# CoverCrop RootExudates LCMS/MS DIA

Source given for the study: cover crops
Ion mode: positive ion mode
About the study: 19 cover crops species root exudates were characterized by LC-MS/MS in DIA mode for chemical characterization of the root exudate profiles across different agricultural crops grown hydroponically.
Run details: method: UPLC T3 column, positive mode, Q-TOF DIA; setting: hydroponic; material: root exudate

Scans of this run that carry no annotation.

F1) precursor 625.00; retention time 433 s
214.2535/100, 519.1840/74, 511.1575/71, 207.0654/70, 149.0237/54, 265.1077/50,
286.2534/34, 553.1318/29, 229.0480/27, 298.2530/22, 413.1236/21, 596.1735/20,
512.1614/18, 520.1882/17, 513.2669/16, 284.2375/15, 215.2569/14, 240.2331/14,
425.1586/13, 189.0558/12, 279.0942/11, 201.0469/11

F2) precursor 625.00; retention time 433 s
511.1574/100, 519.1841/88, 207.0656/87, 214.2532/72, 149.0235/67, 265.1074/62,
286.2528/43, 553.1321/33, 229.0479/32, 298.2534/30, 513.2656/25, 512.1623/24,
413.1233/23, 596.1735/22, 520.1887/19, 284.2376/15, 189.0546/15, 355.0815/15,
254.1913/14, 201.0479/14, 84.9604/13, 297.0397/12

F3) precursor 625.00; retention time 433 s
511.1568/100, 519.1836/93, 207.0650/91, 149.0235/71, 265.1071/68, 286.2529/46,
214.2530/44, 229.0475/35, 441.3721/33, 298.2530/32, 553.1321/28, 423.3618/27,
413.1230/26, 512.1607/26, 596.1727/26, 513.2661/25, 520.1876/22, 254.1900/20,
279.1339/18, 284.2366/16, 268.2067/16, 355.0812/16

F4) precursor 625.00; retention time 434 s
441.3725/100, 423.3621/81, 207.0655/81, 519.1843/73, 265.1074/64, 511.1576/60,
149.0235/58, 599.3947/48, 286.2536/41, 442.3753/31, 609.1583/31, 229.0477/30,
491.2392/28, 298.2535/27, 424.3651/25, 299.1830/24, 279.1345/23, 569.1995/22,
254.1911/21, 596.1744/20, 413.1226/20, 214.2538/20

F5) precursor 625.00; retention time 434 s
441.3727/100, 423.3622/80, 599.3940/49, 207.0656/36, 609.1578/35, 519.1841/33,
265.1076/32, 442.3761/31, 424.3658/25, 149.0235/23, 617.4044/21, 299.1837/19,
491.2402/19, 286.2529/18, 600.3968/18, 511.1580/16, 569.1996/15, 229.0477/14,
254.1905/12, 279.1331/11, 405.3517/11, 610.1623/10

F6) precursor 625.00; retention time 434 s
441.3727/100, 423.3621/77, 599.3943/47, 609.1581/47, 442.3762/30, 265.1073/25,
207.0657/24, 424.3653/24, 519.1840/22, 617.4046/21, 600.3977/17, 149.0234/16,
491.2397/16, 299.1836/16, 610.1619/14, 569.1996/14, 286.2531/13, 405.3516/11,
229.0484/10, 581.3832/10, 605.4402/9, 254.1905/8

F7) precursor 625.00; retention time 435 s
441.3722/100, 423.3616/80, 609.1576/61, 599.3936/47, 442.3757/31, 265.1073/27,
424.3649/25, 207.0652/22, 617.4039/20, 519.1834/20, 610.1609/19, 600.3968/18,
299.1829/16, 491.2394/16, 149.0235/16, 569.1987/15, 286.2528/13, 405.3508/11,
581.3829/10, 254.1903/9, 605.4409/8, 157.0495/8

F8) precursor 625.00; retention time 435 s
441.3725/100, 423.3619/77, 609.1577/75, 599.3940/47, 265.1072/31, 442.3762/30,
207.0654/26, 519.1841/23, 424.3652/22, 610.1615/22, 569.1989/20, 617.4039/20,
149.0234/18, 491.2393/18, 600.3976/18, 286.2529/16, 299.1830/16, 254.1904/12,
581.3835/11, 405.3519/11, 157.0504/10, 298.2536/9

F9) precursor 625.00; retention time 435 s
609.1582/100, 441.3727/95, 423.3620/75, 265.1075/50, 599.3940/45, 207.0657/42,
569.1999/42, 519.1844/32, 149.0235/30, 610.1627/30, 442.3762/29, 286.2534/27,
491.2400/23, 424.3651/23, 228.2694/22, 254.1906/21, 617.4052/21, 511.1577/18,
299.1841/17, 600.3979/16, 157.0499/15, 298.2532/14

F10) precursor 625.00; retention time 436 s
609.1580/100, 569.2001/63, 441.3728/61, 265.1076/57, 207.0658/57, 511.1581/55,
423.3626/48, 149.0237/44, 228.2691/37, 519.1846/35, 599.3947/30, 286.2539/30,
610.1616/29, 254.1910/27, 491.2401/20, 442.3768/18, 298.2536/18, 236.1439/16,
570.2026/16, 157.0499/15, 424.3659/15, 229.0480/13

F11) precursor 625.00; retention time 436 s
511.1574/100, 609.1578/93, 569.1997/75, 207.0655/65, 265.1074/62, 149.0235/53,
228.2689/41, 286.2530/31, 519.1840/30, 441.3728/29, 610.1622/28, 254.1905/25,
512.1607/24, 423.3619/23, 570.2031/22, 298.2532/19, 242.2848/19, 236.1437/18,
229.0486/17, 157.0499/16, 355.0814/14, 599.3927/12

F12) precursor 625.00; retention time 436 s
511.1570/100, 609.1577/64, 569.1993/52, 207.0656/52, 265.1074/42, 149.0237/42,
228.2689/25, 512.1611/25, 286.2533/22, 242.2846/21, 610.1620/19, 519.1834/17,
298.2531/15, 355.0815/14, 570.2029/14, 229.0483/14, 236.1442/14, 254.1906/13,
157.0500/11, 297.0399/10, 413.1223/10, 201.0475/9

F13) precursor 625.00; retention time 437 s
511.1570/100, 609.1577/50, 207.0658/47, 569.1987/41, 149.0235/40, 265.1074/38,
242.2846/25, 512.1609/24, 286.2534/20, 228.2690/16, 610.1614/15, 298.2529/14,
355.0808/14, 229.0479/13, 519.1839/11, 219.1873/11, 570.2035/11, 495.1255/11,
236.1437/11, 297.0394/11, 413.1238/10, 157.0503/10

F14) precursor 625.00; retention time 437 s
511.1575/100, 207.0654/45, 609.1583/43, 149.0234/39, 569.1996/36, 265.1071/34,
512.1608/24, 495.1263/24, 286.2530/20, 242.2849/20, 298.2528/15, 355.0811/14,
610.1629/12, 219.1872/12, 297.0395/11, 229.0476/11, 413.1241/10, 570.2026/10,
279.1334/10, 519.1850/9, 581.3405/9, 189.0554/8

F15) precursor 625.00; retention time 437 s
511.1568/100, 207.0655/48, 149.0234/41, 609.1574/40, 569.1992/39, 495.1259/38,
265.1074/35, 512.1605/25, 286.2534/23, 298.2528/18, 355.0816/16, 581.3405/15,
279.1344/14, 242.2844/14, 219.1872/12, 610.1615/12, 297.0398/12, 570.2036/11,
229.0481/11, 413.1237/10, 538.1322/9, 496.1295/9

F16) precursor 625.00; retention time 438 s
511.1572/100, 495.1263/50, 569.1994/50, 207.0654/49, 149.0234/41, 609.1579/38,
265.1076/37, 286.2531/28, 512.1608/25, 298.2526/20, 279.1334/16, 581.3398/16,
355.0815/14, 570.2031/14, 610.1616/12, 496.1296/11, 297.0395/10, 425.1585/10,
229.0482/10, 413.1235/10, 219.1877/10, 431.2584/9

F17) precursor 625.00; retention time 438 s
511.1574/100, 569.1995/69, 207.0655/54, 495.1263/54, 149.0234/44, 265.1077/43,
609.1580/42, 286.2532/30, 512.1613/24, 298.2532/23, 570.2026/20, 279.1340/16,
355.0820/13, 581.3403/13, 425.1581/13, 496.1310/12, 610.1626/12, 505.3345/11,
284.2412/10, 431.2602/10, 413.1233/10, 201.0470/9

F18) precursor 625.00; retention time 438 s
569.1991/100, 511.1571/93, 207.0653/60, 265.1073/52, 149.0234/50, 609.1577/48,
495.1261/48, 286.2530/35, 570.2024/28, 298.2524/27, 512.1608/23, 505.3346/16,
431.2596/13, 610.1608/13, 425.1584/13, 429.1307/12, 355.0811/12, 201.0472/11,
284.2401/11, 279.1339/11, 229.0488/11, 279.0937/10

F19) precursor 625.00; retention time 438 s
569.1996/100, 511.1577/65, 207.0654/48, 265.1076/45, 149.0235/39, 609.1577/37,
286.2531/31, 570.2034/29, 495.1260/24, 298.2524/21, 505.3335/17, 512.1602/15,
431.2607/14, 610.1611/10, 425.1586/9, 279.0944/9, 201.0469/9, 284.2381/9,
84.9603/9, 429.1308/9, 229.0476/8, 157.0504/8

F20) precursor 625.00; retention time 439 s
569.1994/100, 511.1573/44, 265.1076/43, 207.0656/43, 149.0235/34, 570.2034/30,
286.2534/29, 609.1580/28, 505.3347/19, 298.2534/19, 431.2606/14, 495.1265/12,
512.1613/11, 560.2458/10, 279.0943/9, 284.2408/9, 437.1572/9, 201.0470/8,
610.1631/8, 413.1234/8, 84.9599/8, 229.0485/8

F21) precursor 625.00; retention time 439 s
569.1994/100, 207.0657/38, 265.1075/38, 511.1570/33, 149.0238/29, 570.2020/28,
286.2536/25, 505.3342/20, 560.2470/18, 609.1584/18, 298.2528/15, 431.2610/13,
437.1574/10, 561.2570/8, 512.1622/8, 299.0895/8, 284.2389/8, 413.1242/7,
279.0944/7, 201.0471/7, 229.0479/7, 262.1767/7

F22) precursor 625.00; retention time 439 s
569.1992/100, 207.0655/33, 265.1077/33, 570.2029/29, 511.1572/28, 149.0237/24,
560.2469/23, 505.3340/20, 286.2528/19, 298.2529/13, 609.1584/11, 431.2605/10,
437.1580/10, 561.2551/9, 279.0942/7, 262.1772/7, 201.0473/6, 512.1602/6,
268.2067/6, 453.2453/6, 84.9599/6, 571.2057/6

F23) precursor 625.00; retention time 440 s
569.1992/100, 207.0656/30, 265.1076/29, 570.2026/29, 560.2467/26, 511.1570/25,
149.0238/22, 505.3341/18, 286.2530/14, 298.2532/11, 424.1725/10, 609.1574/9,
561.2537/9, 437.1569/8, 431.2606/8, 512.1613/6, 279.0932/5, 571.2049/5,
453.2447/5, 201.0466/5, 300.2693/5, 229.0490/5

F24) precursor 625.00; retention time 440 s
569.2001/100, 570.2034/29, 265.1077/28, 207.0657/28, 560.2473/23, 511.1574/23,
149.0242/22, 505.3351/17, 286.2533/12, 424.1736/11, 298.2532/9, 609.1582/9,
561.2530/8, 437.1566/8, 431.2608/6, 571.2060/6, 512.1609/6, 300.2687/5,
201.0476/5, 413.1232/4, 229.0482/4, 279.0947/4

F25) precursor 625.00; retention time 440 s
569.1992/100, 207.0655/28, 570.2027/28, 265.1074/27, 511.1575/25, 560.2471/23,
149.0239/23, 505.3347/18, 424.1732/10, 286.2532/10, 609.1578/9, 437.1570/8,
298.2532/8, 551.1165/8, 300.2687/7, 561.2515/7, 512.1608/6, 571.2057/6,
431.2609/5, 229.0481/5, 413.1228/5, 189.0558/4

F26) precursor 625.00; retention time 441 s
569.1995/100, 511.1571/36, 207.0656/31, 265.1077/31, 570.2028/28, 149.0241/28,
560.2467/23, 505.3349/20, 551.1158/13, 286.2531/10, 512.1614/9, 424.1732/9,
300.2685/9, 609.1576/9, 355.0815/8, 437.1572/8, 298.2532/8, 561.2527/7,
189.0551/7, 413.1237/7, 229.0485/6, 297.0399/6

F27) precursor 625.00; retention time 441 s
569.1993/100, 511.1571/85, 207.0655/42, 265.1074/39, 149.0237/37, 570.2025/28,
560.2469/24, 505.3344/24, 512.1611/22, 551.1160/20, 355.0812/20, 189.0551/14,
297.0397/13, 413.1232/12, 286.2533/11, 471.1651/11, 525.1379/10, 453.1150/9,
300.2688/9, 437.1577/9, 609.1580/8, 298.2528/8

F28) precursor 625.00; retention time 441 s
511.1576/100, 569.1996/55, 207.0656/34, 265.1075/32, 149.0237/31, 512.1610/26,
355.0814/21, 189.0551/16, 297.0396/15, 570.2024/15, 505.3346/15, 560.2469/14,
551.1165/14, 471.1653/14, 413.1235/12, 525.1379/11, 453.1149/8, 286.2531/7,
513.1636/5, 266.1104/5, 298.2536/5, 561.2518/5

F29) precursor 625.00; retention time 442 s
511.1576/100, 569.1993/34, 207.0655/29, 265.1075/28, 512.1609/27, 149.0237/27,
355.0814/23, 189.0549/16, 297.0397/15, 471.1649/14, 413.1231/11, 505.3347/10,
525.1368/10, 560.2466/10, 570.2028/10, 551.1157/9, 453.1152/7, 513.1630/5,
247.0967/5, 286.2532/4, 356.0848/4, 266.1109/4

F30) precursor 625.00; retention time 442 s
511.1584/100, 512.1615/29, 207.0657/28, 265.1077/27, 149.0239/26, 569.1999/26,
355.0817/23, 471.1656/16, 189.0553/16, 297.0402/16, 413.1240/11, 525.1371/9,
505.3347/9, 560.2477/8, 570.2031/7, 551.1165/7, 453.1154/6, 247.0979/5,
513.1641/5, 356.0857/4, 472.1694/4, 266.1114/4

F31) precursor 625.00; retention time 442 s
511.1575/100, 512.1605/28, 207.0653/26, 265.1071/26, 149.0235/24, 569.1989/22,
355.0811/22, 471.1645/16, 189.0547/15, 297.0394/15, 413.1228/10, 505.3346/9,
560.2462/8, 525.1365/7, 570.2023/6, 551.1154/6, 453.1146/5, 513.1628/5,
247.0966/5, 356.0843/4, 472.1685/4, 511.3858/4

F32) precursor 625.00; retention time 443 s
511.1577/100, 512.1609/27, 207.0655/26, 265.1074/25, 149.0236/24, 569.1992/22,
355.0814/19, 471.1649/14, 189.0549/14, 297.0396/13, 413.1230/10, 505.3345/10,
560.2471/9, 570.2028/6, 551.1157/6, 525.1367/5, 513.1643/5, 453.1151/5,
247.0972/4, 286.2531/4, 229.0477/4, 472.1690/4

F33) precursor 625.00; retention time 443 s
511.1573/100, 207.0655/27, 569.1991/27, 265.1073/25, 512.1609/25, 149.0234/23,
355.0813/16, 471.1651/13, 505.3342/12, 189.0550/12, 297.0396/11, 560.2470/11,
413.1226/10, 551.1163/9, 570.2034/8, 286.2534/6, 229.0479/5, 525.1375/4,
513.1633/4, 453.1152/4, 298.2531/4, 300.2687/4

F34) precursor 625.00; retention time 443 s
511.1576/100, 569.1993/40, 207.0655/34, 265.1073/29, 149.0236/28, 512.1609/25,
505.3347/17, 355.0817/17, 560.2468/14, 551.1162/13, 189.0554/12, 297.0396/11,
471.1660/11, 570.2025/11, 413.1233/11, 229.0475/8, 286.2534/8, 298.2529/5,
525.1381/5, 453.1149/5, 513.1639/4, 300.2684/4

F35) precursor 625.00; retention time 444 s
511.1575/100, 569.1995/47, 207.0656/35, 149.0237/32, 265.1074/28, 512.1610/25,
505.3349/18, 355.0815/18, 560.2466/15, 551.1160/14, 570.2025/13, 297.0402/12,
413.1232/12, 189.0549/11, 471.1655/10, 229.0475/10, 286.2538/10, 453.1158/7,
298.2537/7, 525.1374/5, 617.1857/5, 561.2524/5

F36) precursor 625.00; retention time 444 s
511.1577/100, 569.1996/34, 207.0656/28, 149.0237/26, 512.1616/26, 265.1077/23,
355.0818/18, 505.3349/12, 297.0402/12, 189.0551/12, 471.1663/10, 413.1238/10,
560.2477/10, 570.2030/10, 551.1166/8, 453.1157/8, 229.0479/7, 525.1379/7,
286.2537/6, 513.1641/5, 222.1284/4, 298.2536/4

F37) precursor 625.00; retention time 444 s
511.1580/100, 512.1613/26, 207.0657/24, 149.0237/23, 569.1998/22, 265.1075/21,
355.0817/18, 297.0398/13, 189.0549/12, 471.1657/11, 413.1237/9, 453.1161/8,
505.3343/7, 560.2467/6, 570.2031/6, 525.1375/6, 229.0480/5, 513.1642/5,
286.2529/4, 551.1161/4, 247.0972/4, 511.3865/3

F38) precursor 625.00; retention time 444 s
511.1582/100, 512.1613/29, 207.0656/23, 149.0236/22, 265.1077/21, 355.0816/20,
569.1998/16, 297.0399/14, 189.0552/13, 471.1657/13, 413.1234/10, 453.1156/9,
513.1639/5, 525.1376/5, 505.3347/5, 570.2037/5, 560.2470/5, 247.0972/4,
229.0473/4, 356.0848/4, 511.3863/4, 472.1702/3

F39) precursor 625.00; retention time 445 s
511.1574/100, 207.0654/22, 149.0235/21, 512.1611/20, 355.0811/20, 265.1075/20,
189.0549/14, 297.0395/14, 471.1647/14, 569.1990/12, 413.1233/10, 453.1148/8,
525.1367/4, 247.0969/4, 229.0474/4, 356.0847/4, 505.3339/4, 472.1692/3,
513.1658/3, 560.2467/3, 570.2026/3, 286.2533/3

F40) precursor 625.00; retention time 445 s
511.1579/100, 512.1620/26, 207.0656/18, 149.0236/17, 355.0813/17, 265.1075/16,
471.1652/12, 189.0551/11, 297.0398/11, 569.1996/9, 413.1230/8, 453.1154/6,
513.1676/4, 229.0476/3, 247.0968/3, 356.0847/3, 472.1690/3, 525.1373/3,
505.3352/2, 266.1111/2, 570.2028/2, 286.2528/2

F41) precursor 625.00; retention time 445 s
511.1571/100, 512.1604/21, 207.0656/17, 149.0235/16, 265.1074/15, 355.0814/14,
471.1652/11, 297.0398/10, 189.0550/10, 413.1232/8, 569.1993/7, 453.1158/5,
229.0475/4, 247.0969/3, 356.0852/3, 472.1688/3, 513.1600/3, 286.2531/2,
266.1107/2, 617.1855/2

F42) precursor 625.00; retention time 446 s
511.1577/100, 512.1611/28, 207.0656/21, 149.0236/19, 265.1076/17, 355.0815/16,
471.1653/12, 189.0551/11, 297.0400/10, 413.1231/9, 569.1993/8, 229.0478/7,
453.1156/5, 513.1630/5, 511.3861/4, 286.2535/3, 247.0970/3, 617.1857/3,
472.1686/3, 300.2690/3, 356.0849/3, 298.2534/3

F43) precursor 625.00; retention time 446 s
511.1575/100, 512.1608/25, 207.0656/22, 149.0235/19, 265.1075/17, 355.0813/13,
471.1653/10, 229.0474/9, 297.0393/9, 189.0551/9, 413.1233/8, 569.1987/8,
513.1631/5, 453.1154/4, 286.2530/4, 617.1841/4, 609.1565/3, 511.3860/3,
298.2536/3, 429.1885/3, 300.2686/3, 247.0970/3

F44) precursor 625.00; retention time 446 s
511.1575/100, 512.1609/25, 207.0655/25, 149.0237/21, 265.1075/19, 229.0477/13,
355.0813/12, 413.1235/8, 471.1651/8, 189.0553/8, 297.0397/8, 609.1583/7,
569.1984/7, 286.2531/6, 617.1853/5, 429.1884/5, 513.1637/4, 298.2530/4,
300.2690/4, 453.1147/3, 511.3862/3, 208.0692/3

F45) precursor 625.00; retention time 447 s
511.1578/100, 207.0657/27, 512.1615/25, 149.0237/23, 265.1078/20, 229.0478/15,
609.1585/11, 355.0813/11, 413.1239/9, 189.0554/8, 297.0396/8, 471.1654/7,
569.1992/7, 286.2537/6, 617.1855/6, 429.1897/5, 298.2536/5, 513.1641/5,
453.1160/4, 300.2690/3, 266.1119/3, 610.1619/3

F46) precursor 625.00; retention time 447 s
511.1576/100, 207.0658/26, 512.1609/24, 149.0237/23, 265.1073/20, 229.0476/14,
609.1578/12, 355.0814/12, 413.1230/9, 189.0553/8, 297.0398/8, 471.1650/7,
569.1981/6, 617.1860/6, 286.2531/6, 513.1631/5, 453.1154/5, 298.2542/4,
429.1892/4, 300.2686/3, 610.1616/3, 201.0478/3

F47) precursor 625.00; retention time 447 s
511.1575/100, 512.1609/25, 207.0657/25, 149.0237/23, 265.1077/21, 355.0814/13,
229.0476/12, 413.1235/9, 609.1580/9, 471.1652/9, 297.0396/9, 189.0551/9,
569.1981/6, 453.1167/6, 617.1848/5, 286.2534/5, 513.1645/5, 298.2531/4,
300.2690/3, 429.1312/3, 511.3864/3, 247.0970/3

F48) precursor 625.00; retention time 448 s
511.1573/100, 512.1609/25, 207.0656/23, 149.0237/22, 265.1075/21, 355.0815/15,
471.1653/11, 189.0550/10, 413.1235/10, 297.0396/9, 229.0480/9, 569.1984/7,
453.1165/7, 609.1583/7, 429.1318/5, 617.1857/5, 513.1628/5, 286.2526/5,
298.2537/4, 247.0967/4, 300.2684/4, 252.1747/3

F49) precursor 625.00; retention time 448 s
511.1577/100, 512.1613/24, 207.0655/24, 149.0236/22, 265.1075/21, 355.0818/16,
471.1653/12, 413.1242/10, 189.0551/10, 297.0393/9, 569.1984/8, 429.1308/8,
453.1161/7, 229.0479/7, 609.1584/6, 617.1862/5, 286.2534/5, 513.1641/5,
331.1884/4, 300.2689/4, 298.2531/4, 247.0967/3

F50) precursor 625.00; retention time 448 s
511.1577/100, 207.0657/26, 265.1075/26, 512.1610/25, 149.0235/24, 355.0815/16,
471.1657/13, 189.0554/11, 413.1232/11, 429.1317/10, 297.0395/10, 569.1989/10,
453.1165/9, 229.0479/7, 617.1859/6, 609.1584/6, 331.1879/6, 286.2527/6,
298.2533/5, 300.2689/5, 513.1647/5, 445.3423/5

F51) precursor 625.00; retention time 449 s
511.1574/100, 207.0655/30, 265.1072/29, 149.0236/27, 512.1607/24, 355.0816/16,
471.1656/14, 429.1313/13, 413.1233/12, 189.0549/11, 569.1975/11, 297.0395/10,
453.1153/9, 331.1881/8, 617.1863/8, 286.2530/8, 300.2686/8, 229.0476/8,
445.3415/7, 609.1580/7, 298.2530/7, 247.0971/5

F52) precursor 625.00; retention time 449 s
511.1579/100, 265.1077/40, 207.0659/39, 149.0237/33, 512.1620/24, 355.0816/16,
429.1316/15, 471.1652/14, 569.1976/13, 300.2692/13, 413.1242/13, 189.0557/13,
286.2534/13, 609.1592/12, 298.2542/12, 617.1865/12, 229.0482/10, 331.1892/10,
453.1162/10, 297.0396/9, 445.3426/9, 279.0942/8

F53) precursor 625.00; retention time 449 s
511.1571/100, 265.1074/68, 207.0653/64, 149.0235/49, 609.1579/26, 286.2534/25,
300.2685/25, 569.1968/23, 512.1610/22, 298.2535/21, 229.0480/20, 617.1866/19,
355.0814/17, 429.1310/17, 413.1241/16, 189.0555/16, 471.1659/15, 279.0935/15,
201.0469/14, 399.1996/14, 84.9600/13, 256.2066/13

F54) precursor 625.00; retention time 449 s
265.1078/100, 207.0654/91, 511.1582/71, 149.0238/68, 300.2687/41, 609.1582/40,
569.1984/38, 286.2532/36, 298.2534/33, 229.0479/31, 617.1877/26, 479.2381/25,
399.1986/23, 84.9600/21, 279.0941/21, 201.0471/20, 611.1727/19, 413.1239/19,
471.1661/17, 288.2691/17, 256.2060/17, 268.2065/17

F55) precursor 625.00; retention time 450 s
265.1076/100, 207.0656/92, 149.0237/69, 569.1992/47, 609.1580/44, 479.2366/39,
300.2686/39, 286.2535/38, 298.2543/34, 511.1583/33, 229.0481/32, 399.1982/25,
279.0947/24, 201.0474/23, 617.1859/22, 611.1727/21, 84.9602/21, 437.1569/20,
215.0915/19, 413.1238/19, 268.2068/19, 288.2695/17

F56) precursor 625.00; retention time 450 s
265.1071/100, 207.0654/94, 149.0231/63, 569.1989/51, 609.1578/45, 479.2366/43,
300.2686/40, 286.2527/36, 229.0481/33, 298.2531/31, 437.1574/26, 268.2061/22,
611.1724/22, 279.0946/20, 84.9600/20, 201.0461/19, 399.1995/19, 215.0918/18,
413.1237/18, 617.1860/18, 471.1662/18, 511.1593/17

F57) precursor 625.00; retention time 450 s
265.1075/100, 207.0653/96, 149.0236/64, 569.1982/51, 479.2369/46, 609.1592/42,
300.2683/40, 286.2535/39, 298.2527/32, 229.0477/32, 437.1572/30, 268.2062/29,
279.0941/24, 611.1737/22, 84.9600/21, 201.0469/20, 413.1234/20, 215.0909/18,
471.1666/18, 555.1829/16, 617.1882/16, 254.1904/15

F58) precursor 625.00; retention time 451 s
265.1070/100, 207.0652/95, 149.0231/68, 569.1970/44, 300.2691/43, 609.1577/42,
286.2531/41, 437.1575/39, 479.2358/38, 298.2531/35, 268.2061/34, 229.0475/29,
279.0934/27, 201.0465/25, 84.9599/24, 611.1727/24, 555.1815/23, 413.1238/20,
429.1883/18, 280.2065/18, 617.1889/17, 543.1472/16

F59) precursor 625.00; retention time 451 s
265.1071/100, 207.0655/98, 149.0237/70, 300.2689/47, 437.1572/45, 609.1576/45,
286.2530/44, 268.2054/39, 298.2533/38, 569.1987/34, 555.1837/33, 429.1873/33,
229.0489/32, 279.0943/30, 201.0470/30, 84.9600/28, 479.2372/28, 611.1735/20,
280.2054/19, 288.2681/18, 215.0918/18, 413.1239/17

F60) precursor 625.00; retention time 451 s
207.0655/100, 265.1076/96, 149.0240/77, 437.1574/55, 300.2692/54, 429.1890/47,
286.2534/45, 609.1587/43, 268.2065/41, 298.2533/39, 555.1837/36, 279.0944/33,
229.0482/31, 84.9604/30, 201.0467/29, 256.2063/25, 357.1696/25, 569.1965/22,
280.2068/21, 282.2229/20, 288.2683/20, 413.1250/20
